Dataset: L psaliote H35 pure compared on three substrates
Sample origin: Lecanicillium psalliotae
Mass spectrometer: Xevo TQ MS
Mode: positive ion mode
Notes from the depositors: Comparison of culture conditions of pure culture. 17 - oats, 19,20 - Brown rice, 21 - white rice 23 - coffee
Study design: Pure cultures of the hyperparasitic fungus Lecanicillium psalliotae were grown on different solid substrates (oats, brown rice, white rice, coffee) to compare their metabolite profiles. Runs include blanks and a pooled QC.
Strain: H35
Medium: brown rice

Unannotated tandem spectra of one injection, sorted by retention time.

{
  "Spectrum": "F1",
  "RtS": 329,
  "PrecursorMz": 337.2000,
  "mz_array": [123.0782, 147.0587, 215.0111, 239.0378, 251.0890, 257.0398, 257.0611, 259.0514, 279.0771, 283.2495, 299.1105, 320.2596, 321.3142, 323.1883],
  "intensity_array": [36, 39, 35, 126, 38, 121, 475, 34, 39, 36, 999, 85, 32, 45]
}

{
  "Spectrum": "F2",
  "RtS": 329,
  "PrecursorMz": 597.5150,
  "mz_array": [93.0654, 131.0887, 199.0298, 241.2055, 261.2219, 297.0796, 317.2534, 319.2255, 330.1396, 338.1170, 347.1394, 368.1430, 551.2363, 597.5099],
  "intensity_array": [297, 607, 402, 331, 484, 637, 454, 371, 323, 340, 386, 450, 416, 999]
}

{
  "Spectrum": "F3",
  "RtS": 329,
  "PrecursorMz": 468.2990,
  "mz_array": [142.1218, 149.0983, 156.1405, 184.0064, 195.0114, 281.1892, 281.2986, 308.9415, 330.1931, 336.0972, 370.2213, 373.2261, 430.1155, 430.1501],
  "intensity_array": [502, 556, 775, 604, 440, 528, 474, 914, 455, 527, 999, 518, 459, 469]
}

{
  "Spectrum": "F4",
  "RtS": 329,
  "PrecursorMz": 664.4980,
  "mz_array": [86.0963, 184.0742, 185.0693, 185.0791, 299.1844, 351.1848, 353.1333, 353.1988, 355.1476, 373.1526, 465.9284, 538.1739, 623.1808, 647.4069],
  "intensity_array": [107, 999, 75, 29, 49, 79, 30, 136, 42, 66, 31, 38, 32, 41]
}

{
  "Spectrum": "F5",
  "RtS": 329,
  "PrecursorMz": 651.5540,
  "mz_array": [86.0996, 170.9944, 184.0722, 184.0813, 199.0402, 212.1582, 339.2192, 354.4110, 418.0176, 532.0991, 567.3804, 594.2945, 597.3511, 615.4054],
  "intensity_array": [293, 338, 999, 443, 424, 318, 313, 384, 298, 358, 484, 328, 394, 857]
}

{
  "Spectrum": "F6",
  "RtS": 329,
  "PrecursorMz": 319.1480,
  "mz_array": [133.1010, 223.1967, 237.0534, 266.2018, 277.0779, 277.1944, 278.0857, 279.0975, 280.0729, 281.0811, 281.0955, 281.1159, 283.0616, 319.1437],
  "intensity_array": [934, 822, 691, 916, 476, 556, 492, 999, 852, 461, 529, 683, 506, 545]
}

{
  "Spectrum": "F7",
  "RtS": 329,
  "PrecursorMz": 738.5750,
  "mz_array": [185.0107, 243.2048, 261.2271, 304.2576, 317.2472, 337.2690, 597.4863, 598.4891, 599.4757, 599.5040],
  "intensity_array": [22, 24, 31, 37, 93, 41, 999, 408, 36, 92]
}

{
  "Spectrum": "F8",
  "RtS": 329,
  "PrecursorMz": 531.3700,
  "mz_array": [91.0598, 221.1447, 306.2155, 413.0485, 433.1251, 447.3183, 473.2252, 489.1795, 489.2822, 493.3324, 513.2988, 515.2883, 516.2734, 517.3474],
  "intensity_array": [301, 396, 370, 306, 473, 292, 319, 267, 516, 319, 999, 404, 262, 228]
}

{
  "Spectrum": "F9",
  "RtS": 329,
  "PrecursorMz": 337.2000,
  "mz_array": [172.9789, 202.1061, 215.0164, 215.8767, 255.0615, 256.0186, 257.0628, 258.9448, 294.2430, 299.1083, 299.2481, 319.1947, 320.2583, 337.1956],
  "intensity_array": [84, 47, 120, 44, 149, 45, 374, 43, 57, 999, 50, 44, 84, 57]
}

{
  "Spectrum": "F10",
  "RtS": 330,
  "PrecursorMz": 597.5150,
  "mz_array": [208.0541, 243.2140, 253.0775, 261.2220, 310.1022, 317.2327, 317.2547, 319.2269, 398.1381, 398.1577, 472.1567, 483.2186, 513.0190, 513.3052],
  "intensity_array": [473, 357, 274, 648, 410, 269, 259, 354, 288, 999, 839, 381, 271, 312]
}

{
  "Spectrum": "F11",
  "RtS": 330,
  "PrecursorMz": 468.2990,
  "mz_array": [156.1416, 312.0938, 335.1314, 338.0932, 343.1196, 368.1147, 371.1164, 384.1464, 387.1182, 389.1101, 426.1145, 428.1349, 430.1138, 430.1328],
  "intensity_array": [177, 170, 180, 224, 412, 270, 197, 173, 238, 264, 498, 999, 227, 330]
}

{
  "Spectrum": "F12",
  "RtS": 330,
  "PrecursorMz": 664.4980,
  "mz_array": [86.0990, 125.0017, 184.0735, 185.0757, 334.2512, 335.1789, 335.2082, 351.1839, 353.2265, 354.3562, 358.0929, 380.0880, 488.0447, 625.3721],
  "intensity_array": [36, 48, 999, 54, 23, 41, 55, 67, 31, 26, 34, 28, 23, 24]
}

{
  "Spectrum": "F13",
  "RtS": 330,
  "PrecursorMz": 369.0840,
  "mz_array": [123.1183, 136.1250, 244.9414, 283.2630, 316.2125, 317.2146, 327.0832, 329.1305, 330.1674, 331.1819, 337.1927, 337.2072, 340.3210, 342.3194],
  "intensity_array": [149, 147, 134, 431, 743, 145, 253, 147, 121, 147, 206, 160, 999, 155]
}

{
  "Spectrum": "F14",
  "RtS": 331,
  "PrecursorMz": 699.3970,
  "mz_array": [81.0678, 155.0037, 170.9932, 184.0733, 185.0090, 269.0720, 270.0675, 285.0663, 351.1454, 353.1427, 369.1576, 370.0948, 371.1636, 371.1901],
  "intensity_array": [140, 152, 166, 173, 178, 184, 130, 240, 490, 400, 999, 168, 312, 148]
}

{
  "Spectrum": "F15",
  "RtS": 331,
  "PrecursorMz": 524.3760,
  "mz_array": [104.1092, 184.0725, 269.1821, 269.1987, 283.1684, 295.1634, 313.1075, 327.1451, 335.2098, 482.1389, 483.2471, 506.3603, 507.3686, 524.3788],
  "intensity_array": [179, 999, 216, 112, 121, 124, 113, 124, 117, 135, 118, 235, 117, 651]
}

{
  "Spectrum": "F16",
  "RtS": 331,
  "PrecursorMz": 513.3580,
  "mz_array": [211.0250, 294.0738, 312.2851, 331.0871, 343.1160, 365.1570, 387.1283, 389.1361, 398.1579, 433.1140, 469.3032, 473.1673, 495.3329, 513.3525],
  "intensity_array": [17, 19, 15, 18, 33, 16, 17, 17, 19, 89, 14, 15, 24, 999]
}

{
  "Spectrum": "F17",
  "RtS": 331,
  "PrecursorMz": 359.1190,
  "mz_array": [191.0427, 259.1431, 260.0489, 275.1071, 278.0511, 278.0701, 279.0697, 280.0611, 283.2591, 315.1110, 318.1581, 319.2428, 321.1428, 341.2069],
  "intensity_array": [391, 346, 334, 465, 369, 903, 377, 370, 418, 353, 309, 999, 608, 356]
}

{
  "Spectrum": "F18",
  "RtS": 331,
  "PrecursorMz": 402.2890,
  "mz_array": [122.0744, 173.1379, 283.2653, 284.2678, 317.1867, 323.1824, 328.6937, 343.1110, 361.1459, 363.2124, 364.1486, 365.1485, 365.1897, 385.2788],
  "intensity_array": [206, 201, 999, 319, 225, 608, 271, 272, 666, 320, 376, 534, 434, 243]
}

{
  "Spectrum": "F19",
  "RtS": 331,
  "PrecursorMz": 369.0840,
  "mz_array": [116.1067, 163.1130, 166.9076, 173.9951, 283.2684, 288.0612, 316.2090, 327.0702, 332.2149, 333.1612, 335.2391, 337.1917, 340.3208, 351.1793],
  "intensity_array": [210, 237, 174, 172, 442, 185, 357, 337, 661, 164, 203, 179, 999, 223]
}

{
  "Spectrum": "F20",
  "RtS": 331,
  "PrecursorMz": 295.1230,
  "mz_array": [139.1140, 151.1131, 183.1140, 185.0938, 207.1180, 211.1489, 221.1485, 248.2072, 253.0827, 254.0485, 256.2578, 277.2168, 278.2189, 279.2246],
  "intensity_array": [200, 376, 209, 244, 192, 271, 172, 237, 210, 323, 475, 999, 313, 345]
}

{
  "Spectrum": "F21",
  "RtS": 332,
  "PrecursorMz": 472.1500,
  "mz_array": [107.0529, 161.0966, 179.1015, 237.1555, 325.1700, 340.1071, 385.0901, 385.2331, 403.0769, 425.3069, 437.3040, 453.3043, 453.3448, 457.3779],
  "intensity_array": [505, 782, 536, 624, 996, 738, 510, 744, 562, 542, 623, 526, 999, 618]
}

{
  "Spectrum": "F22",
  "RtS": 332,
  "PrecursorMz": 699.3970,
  "mz_array": [140.9869, 159.0809, 184.0740, 229.0428, 295.0786, 353.1344, 367.1373, 369.1542, 371.1517, 387.1744, 561.1192, 599.3428, 622.5361, 657.3310],
  "intensity_array": [342, 222, 694, 260, 208, 245, 280, 999, 234, 333, 230, 393, 412, 222]
}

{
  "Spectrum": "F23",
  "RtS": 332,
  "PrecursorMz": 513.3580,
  "mz_array": [239.1294, 265.1150, 281.1864, 345.1077, 347.2219, 367.2289, 413.8015, 433.1196, 473.1079, 473.1951, 495.3320, 497.2588, 497.2833, 513.3533],
  "intensity_array": [16, 12, 13, 21, 15, 25, 12, 23, 12, 12, 21, 13, 12, 999]
}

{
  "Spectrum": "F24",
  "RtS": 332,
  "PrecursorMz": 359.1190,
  "mz_array": [173.0940, 195.1035, 277.0630, 278.0640, 279.0607, 280.0824, 302.1948, 316.2231, 319.1858, 319.2009, 320.1379, 321.1473, 340.3173, 345.2028],
  "intensity_array": [336, 999, 380, 699, 516, 482, 413, 480, 493, 540, 336, 470, 442, 389]
}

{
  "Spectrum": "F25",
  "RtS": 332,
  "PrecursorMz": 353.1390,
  "mz_array": [221.1358, 229.0417, 243.0464, 254.8730, 255.8659, 271.0450, 276.2348, 310.2378, 313.1609, 315.1617, 316.2270, 335.1878, 337.1925, 339.2713],
  "intensity_array": [502, 514, 945, 638, 659, 898, 509, 544, 808, 616, 772, 999, 778, 491]
}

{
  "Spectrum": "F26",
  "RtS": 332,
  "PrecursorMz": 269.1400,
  "mz_array": [109.0986, 157.1040, 174.1174, 181.1096, 185.1316, 211.1518, 213.1260, 227.0817, 227.1463, 227.2194, 229.0523, 230.8861, 251.1945, 255.2332],
  "intensity_array": [458, 945, 933, 721, 827, 655, 581, 483, 664, 631, 827, 791, 999, 475]
}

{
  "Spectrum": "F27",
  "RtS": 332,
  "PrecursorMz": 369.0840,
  "mz_array": [79.0533, 116.1060, 123.1182, 159.1140, 281.2154, 283.2525, 283.2683, 299.1386, 316.2101, 327.0747, 337.1931, 340.3229, 341.3261, 355.0598],
  "intensity_array": [361, 282, 526, 282, 188, 284, 679, 333, 921, 334, 247, 999, 234, 322]
}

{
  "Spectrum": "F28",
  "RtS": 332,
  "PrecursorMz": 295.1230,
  "mz_array": [95.0512, 170.0771, 173.1333, 213.0188, 215.8880, 216.8945, 239.1448, 254.0509, 254.1967, 255.0454, 256.2661, 257.0413, 269.2290, 277.2123],
  "intensity_array": [322, 342, 243, 277, 849, 298, 260, 291, 270, 257, 627, 390, 229, 999]
}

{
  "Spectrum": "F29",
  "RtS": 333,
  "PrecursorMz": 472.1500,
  "mz_array": [120.0924, 156.1412, 184.0720, 219.2143, 250.1240, 328.0818, 353.2585, 383.2846, 412.3675, 429.1119, 432.1810, 453.2834, 453.3340, 456.3085],
  "intensity_array": [482, 440, 595, 535, 440, 422, 476, 569, 422, 999, 422, 941, 682, 458]
}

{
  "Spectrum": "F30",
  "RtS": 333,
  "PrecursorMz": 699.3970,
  "mz_array": [249.0492, 352.1696, 369.0036, 369.1386, 370.1655, 371.1620, 412.1011, 476.1414, 521.1708, 551.5014, 561.4007, 643.2067, 660.3787, 682.4250],
  "intensity_array": [470, 423, 394, 457, 459, 717, 462, 512, 364, 435, 376, 594, 418, 999]
}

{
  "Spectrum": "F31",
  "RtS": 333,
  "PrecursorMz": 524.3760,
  "mz_array": [104.1081, 123.0804, 184.0746, 262.2584, 319.1805, 367.1428, 482.3465, 484.2443, 485.3246, 485.3681, 505.3453, 506.3558, 507.3628, 524.3733],
  "intensity_array": [141, 143, 999, 101, 134, 153, 119, 116, 155, 431, 107, 304, 154, 513]
}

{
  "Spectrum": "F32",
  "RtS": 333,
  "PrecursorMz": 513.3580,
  "mz_array": [234.1304, 246.9214, 261.1107, 325.1927, 333.0868, 364.0514, 413.2641, 413.8084, 429.2978, 473.2440, 495.3476, 498.1192, 498.2250, 513.3535],
  "intensity_array": [14, 20, 10, 10, 10, 14, 9, 10, 9, 14, 10, 8, 13, 999]
}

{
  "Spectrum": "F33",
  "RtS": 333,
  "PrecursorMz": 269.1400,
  "mz_array": [69.0717, 95.0847, 98.9662, 145.0705, 161.0946, 165.0986, 195.1172, 199.1038, 207.1899, 211.1467, 213.1062, 227.1422, 228.1615, 243.1011],
  "intensity_array": [570, 488, 485, 485, 999, 607, 982, 812, 485, 523, 663, 733, 543, 457]
}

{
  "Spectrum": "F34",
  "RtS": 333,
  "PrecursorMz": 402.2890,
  "mz_array": [81.0703, 119.0894, 272.1667, 283.2636, 284.2648, 357.2782, 360.1384, 363.1723, 364.1384, 365.1455, 365.1974, 385.2774, 386.2635, 388.2674],
  "intensity_array": [254, 245, 196, 704, 235, 488, 269, 375, 324, 222, 207, 999, 269, 198]
}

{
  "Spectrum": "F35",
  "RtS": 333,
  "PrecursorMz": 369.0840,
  "mz_array": [116.1077, 116.8917, 145.1072, 203.0693, 230.0920, 283.2645, 284.2686, 310.3119, 316.2137, 317.2085, 327.0833, 331.1851, 340.3214, 343.3255],
  "intensity_array": [252, 250, 120, 153, 234, 614, 166, 217, 440, 130, 106, 231, 999, 105]
}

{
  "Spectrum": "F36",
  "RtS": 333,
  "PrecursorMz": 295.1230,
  "mz_array": [85.1041, 149.1028, 157.1006, 159.0811, 161.1381, 165.1306, 181.1555, 197.1304, 215.8929, 251.1107, 256.0616, 256.2615, 277.2148, 278.2220],
  "intensity_array": [138, 151, 318, 182, 173, 127, 137, 134, 329, 133, 142, 342, 999, 148]
}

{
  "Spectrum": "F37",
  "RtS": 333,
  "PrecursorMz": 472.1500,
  "mz_array": [81.0755, 147.1147, 165.0878, 191.1095, 199.1443, 243.0374, 351.0715, 351.1133, 383.2469, 431.2320, 435.2920, 453.2771, 453.3176, 454.3278],
  "intensity_array": [386, 343, 344, 999, 387, 461, 508, 345, 405, 868, 487, 787, 417, 618]
}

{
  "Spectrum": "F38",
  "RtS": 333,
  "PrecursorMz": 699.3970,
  "mz_array": [184.0737, 207.0576, 259.1028, 353.1411, 369.1424, 369.1580, 371.1513, 373.1498, 405.1599, 425.3124, 505.9355, 545.3012, 661.3531, 699.4033],
  "intensity_array": [999, 458, 458, 375, 337, 459, 505, 379, 296, 329, 320, 300, 329, 842]
}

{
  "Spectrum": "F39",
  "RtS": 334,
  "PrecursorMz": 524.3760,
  "mz_array": [104.1055, 147.1117, 177.1152, 184.0742, 184.1648, 184.1756, 199.0893, 335.1814, 341.3011, 396.1335, 407.2473, 484.3341, 506.3628, 509.3023],
  "intensity_array": [156, 115, 131, 999, 155, 267, 131, 119, 114, 110, 131, 164, 273, 128]
}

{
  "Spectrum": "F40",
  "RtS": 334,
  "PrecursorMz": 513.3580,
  "mz_array": [122.1085, 125.0000, 167.1136, 185.1785, 313.1713, 317.2011, 328.1542, 368.1896, 426.0775, 434.2220, 459.3495, 471.3132, 501.1201, 513.3536],
  "intensity_array": [10, 10, 23, 10, 9, 11, 22, 12, 9, 14, 9, 12, 9, 999]
}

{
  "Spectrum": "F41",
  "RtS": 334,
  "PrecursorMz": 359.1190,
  "mz_array": [138.0997, 212.1505, 242.1299, 258.0785, 270.1726, 277.1003, 289.1889, 315.1253, 316.2282, 317.1646, 319.1852, 319.2486, 340.3127, 345.2418],
  "intensity_array": [567, 603, 756, 873, 711, 857, 999, 783, 905, 882, 731, 825, 837, 642]
}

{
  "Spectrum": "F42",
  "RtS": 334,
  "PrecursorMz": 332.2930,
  "mz_array": [76.0109, 91.0547, 208.1282, 240.2710, 241.2743, 248.1680],
  "intensity_array": [72, 164, 99, 999, 195, 96]
}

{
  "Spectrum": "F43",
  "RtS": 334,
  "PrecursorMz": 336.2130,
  "mz_array": [81.0717, 135.0816, 166.1288, 170.9934, 207.0199, 247.2395, 254.8324, 255.0695, 262.1827, 298.1017, 299.1911, 319.2264, 320.2242, 321.1593],
  "intensity_array": [550, 557, 550, 635, 610, 538, 526, 631, 949, 760, 710, 999, 916, 750]
}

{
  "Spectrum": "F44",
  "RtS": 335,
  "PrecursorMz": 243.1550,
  "mz_array": [95.0835, 105.0691, 119.0876, 145.0940, 150.0986, 155.9954, 159.1187, 160.9880, 162.0136, 163.0051, 164.0971, 171.0198, 201.0541, 215.1819],
  "intensity_array": [282, 646, 368, 999, 537, 266, 456, 288, 353, 282, 505, 298, 321, 353]
}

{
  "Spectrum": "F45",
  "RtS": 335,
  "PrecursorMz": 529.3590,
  "mz_array": [73.0273, 163.9915, 225.0801, 299.2774, 329.1261, 330.6879, 371.7137, 387.2377, 464.1870, 485.1148, 493.3130, 499.3333, 511.2815, 513.3223],
  "intensity_array": [417, 447, 418, 432, 999, 546, 702, 578, 688, 532, 427, 496, 412, 549]
}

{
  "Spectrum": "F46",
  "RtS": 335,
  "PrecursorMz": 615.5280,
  "mz_array": [135.1203, 145.0271, 161.1349, 177.0536, 177.1336, 223.1417, 277.2114, 298.0568, 323.6772, 339.2911, 473.3692, 485.3130, 541.4735, 600.5103],
  "intensity_array": [322, 999, 238, 880, 221, 241, 242, 542, 177, 196, 282, 236, 184, 248]
}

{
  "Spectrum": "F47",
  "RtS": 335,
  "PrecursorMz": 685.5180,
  "mz_array": [184.0738, 218.1612, 269.0688, 355.2235, 369.1501, 371.1474, 372.1476, 373.1874, 375.1826, 391.1715, 407.2739, 510.2137, 613.4093, 646.3046],
  "intensity_array": [457, 365, 579, 565, 799, 403, 342, 999, 800, 328, 426, 329, 634, 319]
}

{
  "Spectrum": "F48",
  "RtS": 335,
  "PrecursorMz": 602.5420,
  "mz_array": [62.0602, 95.0886, 268.0177, 306.2787, 307.2805, 308.2916, 322.2766, 323.2575, 323.2829, 328.2004, 505.3420, 541.2820, 572.9885, 584.3415],
  "intensity_array": [26, 34, 29, 999, 150, 35, 251, 30, 44, 28, 33, 30, 41, 50]
}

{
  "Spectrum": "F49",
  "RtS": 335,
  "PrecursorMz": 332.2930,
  "mz_array": [91.0539, 146.0981, 149.1341, 150.0911, 151.1157, 199.0418, 240.2672, 241.2720, 250.0347, 250.2212, 250.8699, 292.0885, 293.1158, 314.2029],
  "intensity_array": [121, 74, 73, 63, 89, 74, 999, 160, 83, 64, 64, 65, 86, 96]
}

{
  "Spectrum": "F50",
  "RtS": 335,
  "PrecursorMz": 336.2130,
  "mz_array": [92.0540, 105.0695, 119.0865, 121.1010, 131.0783, 149.1345, 167.1357, 170.9958, 171.1163, 194.1193, 252.0631, 297.1100, 299.1998, 318.2059],
  "intensity_array": [968, 571, 722, 472, 472, 608, 675, 479, 516, 641, 472, 759, 619, 999]
}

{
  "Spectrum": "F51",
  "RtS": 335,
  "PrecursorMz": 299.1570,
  "mz_array": [128.8719, 132.0611, 147.0810, 157.1028, 171.1146, 197.1278, 198.1346, 199.1429, 201.1218, 216.0299, 227.1443, 257.1880, 259.1519, 281.1910],
  "intensity_array": [367, 356, 496, 349, 442, 999, 360, 322, 334, 338, 267, 301, 683, 675]
}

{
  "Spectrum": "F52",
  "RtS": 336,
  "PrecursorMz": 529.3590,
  "mz_array": [102.1256, 103.9254, 211.0585, 231.1185, 306.7548, 335.1753, 351.1258, 355.2606, 356.7022, 380.2133, 511.3351, 513.3042, 513.3322, 529.3514],
  "intensity_array": [15, 24, 22, 53, 18, 21, 16, 15, 101, 19, 37, 19, 17, 999]
}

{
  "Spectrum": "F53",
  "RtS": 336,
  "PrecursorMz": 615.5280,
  "mz_array": [79.0556, 117.0320, 145.0289, 174.1371, 177.0548, 277.1522, 277.2170, 339.2871, 505.4243, 524.7250, 545.2006, 576.2551, 599.4917, 615.5349],
  "intensity_array": [156, 148, 421, 110, 999, 193, 199, 106, 181, 105, 122, 111, 128, 296]
}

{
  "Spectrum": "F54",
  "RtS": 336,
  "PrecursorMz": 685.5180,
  "mz_array": [184.0744, 247.2309, 283.1702, 351.2464, 355.0600, 360.7433, 371.1616, 371.1795, 371.9883, 375.1841, 407.2683, 416.1473, 499.0068, 645.4053],
  "intensity_array": [955, 564, 441, 999, 826, 754, 716, 406, 519, 424, 955, 430, 452, 609]
}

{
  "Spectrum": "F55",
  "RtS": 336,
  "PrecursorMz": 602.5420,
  "mz_array": [159.1212, 306.2802, 307.2854, 317.9922, 322.2620, 322.2768, 323.2790, 324.2859, 324.3061, 325.2885, 340.3080, 421.0065, 421.1613, 457.0478],
  "intensity_array": [33, 999, 176, 39, 114, 322, 48, 132, 82, 83, 37, 35, 45, 39]
}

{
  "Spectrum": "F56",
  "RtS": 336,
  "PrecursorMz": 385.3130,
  "mz_array": [188.0608, 250.1886, 268.3046, 310.3081, 311.3032, 324.2875, 325.1303, 325.3069, 343.2267, 347.1384, 348.1522, 349.1959, 351.6594, 369.2190],
  "intensity_array": [531, 696, 329, 999, 611, 291, 356, 329, 610, 810, 363, 363, 493, 458]
}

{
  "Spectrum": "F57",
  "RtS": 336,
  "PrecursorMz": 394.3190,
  "mz_array": [132.1134, 133.1048, 144.9799, 210.0519, 309.1089, 351.2625, 352.1487, 353.1732, 354.1574, 355.1452, 355.2285, 375.2539, 375.2706, 379.2405],
  "intensity_array": [785, 606, 863, 575, 668, 599, 754, 820, 648, 679, 707, 999, 576, 645]
}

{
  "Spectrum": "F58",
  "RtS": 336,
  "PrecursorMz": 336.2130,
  "mz_array": [81.0721, 83.0836, 93.0708, 95.0851, 105.0705, 109.1019, 121.1021, 133.1017, 147.1125, 161.1315, 215.8872, 241.1902, 245.2219, 320.2628],
  "intensity_array": [895, 511, 513, 906, 587, 999, 807, 552, 449, 900, 569, 466, 505, 691]
}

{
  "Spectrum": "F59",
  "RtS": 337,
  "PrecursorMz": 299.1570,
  "mz_array": [93.0678, 107.0841, 187.1524, 189.8658, 201.1720, 203.1445, 211.0122, 216.9040, 217.8569, 235.0743, 256.2087, 258.1896, 271.1754, 285.2200],
  "intensity_array": [534, 452, 541, 439, 755, 482, 999, 490, 566, 585, 445, 445, 719, 515]
}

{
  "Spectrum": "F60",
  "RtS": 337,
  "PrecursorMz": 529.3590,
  "mz_array": [209.1227, 250.2547, 305.1853, 327.3062, 333.1710, 333.2608, 382.1736, 433.2542, 459.2863, 473.2897, 483.1772, 488.1456, 511.3372, 513.3185],
  "intensity_array": [334, 339, 459, 370, 462, 381, 360, 567, 343, 572, 397, 340, 999, 684]
}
